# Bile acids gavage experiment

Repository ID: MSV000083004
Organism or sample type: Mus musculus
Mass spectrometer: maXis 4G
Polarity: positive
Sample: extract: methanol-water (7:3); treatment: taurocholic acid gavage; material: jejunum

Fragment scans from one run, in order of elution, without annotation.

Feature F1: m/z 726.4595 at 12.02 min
INTENSE: 685.4375
MODERATE: 686.4397
FAINT: 687.4441

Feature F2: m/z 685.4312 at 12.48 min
INTENSE: 615.4909 685.4315
MODERATE: 616.4948
FAINT: 107.0160 176.0393 196.0673 240.1307 267.1196 279.1281 293.1368 295.1470 325.2078 367.1384 617.4971

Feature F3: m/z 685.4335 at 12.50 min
INTENSE: 615.4869 685.4260
MODERATE: 616.4948
FAINT: 90.9791 151.0695 158.9686 209.0770 235.1381 301.2012 337.1636 379.1661 394.2188 617.4812 683.4183

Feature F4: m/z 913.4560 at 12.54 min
INTENSE: 226.9491
MODERATE: 158.9635
FAINT: 135.0083 137.0568 159.0461 237.1012 270.9703 294.9382 348.1414 405.2964 445.2709

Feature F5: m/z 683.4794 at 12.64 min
INTENSE: 615.4881
MODERATE: 616.4944
FAINT: 135.0048 137.0544 183.0656 219.0981 221.1126 311.2559 333.2412 340.2929 381.1819 552.3178 615.3947 617.4982

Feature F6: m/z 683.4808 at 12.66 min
INTENSE: 615.4936 616.5002
FAINT: 181.0781 183.0648 191.1592 253.1038 279.1543 325.1778 340.2738 341.0141 359.2527 397.1674 617.4904 681.4096

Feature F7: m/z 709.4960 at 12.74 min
INTENSE: 641.5071
MODERATE: 642.5129
FAINT: 90.9821 235.1338 248.1231 303.2266 337.2688 359.2529 483.2527 551.3239 608.4003 643.5148 663.4588 706.6012

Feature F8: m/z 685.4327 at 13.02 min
INTENSE: 685.4360
FAINT: 132.9927 158.9700 209.1153 237.1077 253.1082 291.1573 312.0459 323.1466 353.1670 615.4967 616.4981 683.3840 683.4382

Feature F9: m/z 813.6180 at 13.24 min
INTENSE: 184.0742
MODERATE: 207.9975
FAINT: 125.0034 146.9839 158.9709 185.0779 200.9549 209.0063 226.9495 336.9241 404.9090 472.9013 605.5568 627.5241

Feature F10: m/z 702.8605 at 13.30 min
INTENSE: 226.9516
FAINT: 90.9825 158.9665 169.0918 184.0747 185.0788 227.9558 294.9371 325.2137 362.9253 430.9125 432.2053
